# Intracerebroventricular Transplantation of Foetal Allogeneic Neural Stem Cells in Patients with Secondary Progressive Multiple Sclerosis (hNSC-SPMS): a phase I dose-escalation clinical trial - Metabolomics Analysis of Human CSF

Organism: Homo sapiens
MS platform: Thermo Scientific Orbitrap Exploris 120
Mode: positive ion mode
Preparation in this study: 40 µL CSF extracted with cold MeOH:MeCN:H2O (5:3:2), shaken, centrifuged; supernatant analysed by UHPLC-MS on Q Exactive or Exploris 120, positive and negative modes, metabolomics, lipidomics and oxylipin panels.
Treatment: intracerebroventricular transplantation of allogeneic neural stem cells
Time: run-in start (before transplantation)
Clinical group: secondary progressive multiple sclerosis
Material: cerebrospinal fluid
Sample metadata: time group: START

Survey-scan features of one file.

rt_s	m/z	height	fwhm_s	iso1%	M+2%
128	668.1775	6.6e4	23	-	-
128	112.5196	4.3e4	4	-	-
128	429.0681	4.3e4	1	-	-
128	732.5545	3.8e4	2	-	-
128	313.2374	7.1e5	1	-	-
128	375.2118	7.1e5	1	15	-
128	151.1118	3.5e5	1	-	-
128	443.1993	2.3e5	1	-	-
128	241.0742	2.2e5	1	-	-
128	491.2617	1.8e5	1	-	-
128	538.1447	1.4e5	2	-	-
128	511.1868	1.4e5	1	-	-
128	151.0754	5.9e4	1	-	-
128	185.1171	4.0e4	1	-	-
128	301.0753	6.8e5	1	-	-
128	409.2561	4.6e5	2	25	-
128	258.2792	2.3e5	2	-	-
128	304.2999	2.1e5	2	23	-
128	209.1536	2.0e5	1	-	-
128	305.1724	6.0e4	1	-	-
128	105.9537	3.9e4	8	-	-
128	157.1223	3.8e4	4	-	-
129	415.2116	6.1e5	1	-	-
129	419.2405	1.3e5	1	-	-
129	121.9663	1.2e5	8	-	-
129	215.1641	1.2e5	1	-	-
129	197.1536	7.0e4	2	-	-
129	299.1040	7.0e5	1	18	-
129	113.0711	2.9e5	2	-	-
129	321.0860	2.7e5	1	-	-
129	192.1383	2.6e5	1	-	-
129	407.8475	7.8e4	5	34	-
129	393.2977	7.8e4	3	-	-
129	343.2857	4.1e4	3	-	-
129	538.1631	3.8e4	2	-	-
129	693.1174	4.1e5	4	58	36
129	946.2004	1.0e5	4	74	41
129	945.2001	1.0e5	6	-	-
129	97.5145	9.9e4	8	-	-
129	263.1617	5.7e4	2	-	-
129	181.1222	5.7e4	1	-	-
129	805.2655	4.4e4	2	73	-
129	125.0962	4.1e4	1	-	-
129	393.8318	3.8e4	2	-	-
129	688.1619	4.0e5	2	57	45
129	124.0870	2.0e5	2	-	-
129	165.1386	1.3e5	2	-	-
129	211.1307	1.3e5	2	-	-
129	537.1664	6.2e4	2	-	-
129	243.1955	5.3e4	2	-	-
129	935.2219	5.2e4	4	-	-
129	487.1095	4.7e4	14	-	-
129	359.2405	4.4e4	2	-	-
130	225.1485	6.3e5	1	-	-
130	299.1829	3.5e5	8	14	-
130	255.2319	1.5e5	6	-	-
130	283.0304	5.5e4	1	-	-
130	371.3164	5.3e4	10	-	-
130	641.2320	4.3e4	4	-	-
130	173.1648	7.1e5	1	-	-
130	311.1853	6.6e5	1	-	-
130	176.1070	6.5e5	1	-	-
130	329.0052	5.1e5	1	-	-
130	327.0082	4.4e5	1	-	-
130	333.1673	2.7e5	1	-	-
130	431.0681	2.1e5	2	30	21
130	398.3406	1.6e5	4	58	-
130	645.1871	1.4e5	3	51	32
130	90.0085	8.6e4	3	-	-
130	359.0286	8.0e4	2	-	-
130	69.0698	6.6e4	1	-	-
130	89.0084	5.9e4	4	-	-
130	482.8575	4.4e4	5	-	-
130	434.8070	4.2e4	2	-	-
130	273.2424	4.1e4	4	-	-
130	697.1126	3.8e4	2	-	-
130	489.0713	6.2e5	2	32	22
130	110.5219	4.3e5	8	-	-
130	407.3461	1.5e5	4	-	-
130	118.5278	1.3e5	4	-	-
130	99.0139	1.3e5	4	-	-
130	406.3379	1.1e5	5	64	-
130	384.3249	1.0e5	4	-	-
130	339.2142	8.3e4	2	-	-
130	393.3302	7.8e4	4	-	-
130	183.9884	6.1e4	1	-	-
130	209.1536	4.4e5	1	13	-
130	113.0711	2.7e5	1	-	-
130	124.0870	2.3e5	1	-	-
130	449.0787	1.1e5	2	30	-
130	484.1161	1.0e5	1	-	-
130	88.5091	7.8e4	3	-	-
130	229.0681	7.2e4	2	-	-
130	640.2314	6.9e4	4	-	-
130	77.9988	5.8e4	8	-	-
130	893.2304	4.0e4	11	-	-
130	194.1539	3.9e4	2	-	-
131	276.0956	4.1e5	1	38	-
131	235.1304	3.3e5	1	-	-
131	515.1367	1.9e5	2	-	-
131	277.1071	1.1e5	1	-	-
131	473.2649	1.0e5	2	-	-
131	257.5802	8.3e4	1	-	-
131	244.0743	7.0e4	1	-	-
131	169.1222	6.0e4	5	-	-
131	488.3008	6.8e5	1	40	-
131	356.0690	5.6e5	2	10	-
131	135.0805	4.7e5	1	-	-
131	165.0758	4.6e5	1	-	-
131	649.2738	4.5e5	1	-	-
131	357.0668	4.4e5	1	-	-
131	919.3853	3.3e5	1	-	-
131	867.3717	3.2e5	1	63	-
131	266.1387	2.4e5	1	-	-
131	494.2537	1.9e5	1	45	-
131	374.0794	1.8e5	1	-	-
131	243.5221	1.4e5	2	-	-
131	857.3790	1.4e5	1	-	-
131	151.1117	1.3e5	2	-	-
131	279.1228	9.3e4	1	-	-
131	135.0792	7.9e4	2	-	-
131	264.5878	6.2e4	1	-	-
131	295.1905	6.6e5	1	-	-
131	271.1880	5.7e5	1	-	-
131	391.0913	2.5e5	1	-	-
131	446.2536	2.1e5	2	31	-
131	573.1684	1.9e5	2	-	-
131	483.2490	1.6e5	2	35	-
131	408.1181	1.5e5	1	-	-
131	481.0613	1.4e5	1	-	-
131	223.0088	1.1e5	1	-	-
131	211.1693	1.0e5	1	-	-
131	249.2060	1.0e5	1	-	-
131	445.0108	8.2e4	2	-	-
131	839.4191	7.5e4	1	-	-
131	265.0898	5.1e4	2	-	-
131	669.1752	4.8e4	21	-	-
131	199.1693	4.3e4	2	-	-
132	277.1774	7.4e4	1	-	-
132	103.9556	7.1e4	5	-	-
132	100.1123	6.5e4	5	-	-
132	255.1955	4.7e4	1	-	-
132	852.2302	4.5e4	3	-	-
132	113.0711	6.3e5	1	-	-
132	83.0605	5.2e5	1	-	-
132	124.0870	5.1e5	1	-	-
132	80.0495	2.6e5	5	-	-
132	889.2333	2.2e5	12	83	73
132	172.1696	2.2e5	1	-	-
132	87.0918	1.9e5	1	-	-
132	780.1918	8.5e4	6	-	-
132	330.3367	4.9e4	2	-	-
132	858.1865	4.2e4	4	67	-
132	786.6014	4.1e4	8	-	-
132	167.1251	5.0e5	1	-	-
132	423.1991	3.7e5	1	-	-
132	216.9227	3.1e5	14	-	-
132	171.1379	1.4e5	2	-	-
132	69.0446	8.1e4	3	-	-
132	199.1230	6.3e4	1	-	-
132	180.1203	4.8e4	1	-	-
133	413.2875	3.6e5	1	-	-
133	435.0554	1.6e5	2	-	-
133	375.0772	1.5e5	2	-	-
133	174.1277	1.2e5	9	-	-
133	373.2949	7.5e4	2	-	-
133	358.0660	6.7e4	2	-	-
133	416.0698	4.6e4	2	-	-
133	304.8944	2.4e5	5	-	-
133	704.1933	1.3e5	4	-	-
133	352.8976	1.0e5	14	-	-
133	201.1849	8.5e4	1	-	-
133	710.1489	8.3e4	5	-	-
133	298.3469	6.0e4	2	-	-
133	953.3037	4.6e4	3	-	-
133	221.0995	4.3e4	2	-	-
133	670.1563	4.1e4	5	-	-
133	343.2664	4.0e4	2	-	-
133	136.0619	3.8e4	5	-	-
133	114.0735	4.8e5	1	-	-
133	167.0554	3.0e5	1	-	-
133	149.0449	2.1e5	1	-	-
133	190.0714	1.5e5	1	-	-
133	372.8818	9.7e4	4	-	-
133	189.0917	6.8e4	1	-	-
133	209.9460	5.8e4	5	-	-
133	857.1854	5.4e4	3	-	-
133	294.8656	3.9e4	3	-	-
133	323.1465	3.7e4	2	-	-
133	179.1066	2.6e5	1	-	-
133	137.1325	1.9e5	1	-	-
133	305.1724	1.5e5	1	-	-
133	785.1471	1.2e5	5	63	53
133	945.2002	1.2e5	4	79	71
133	892.2319	7.8e4	8	-	-
133	90.0084	7.2e4	1	-	-
133	711.1465	6.2e4	4	36	-
133	496.3400	4.6e4	5	-	-
134	124.0871	6.1e5	1	-	-
134	83.0605	5.4e5	1	-	-
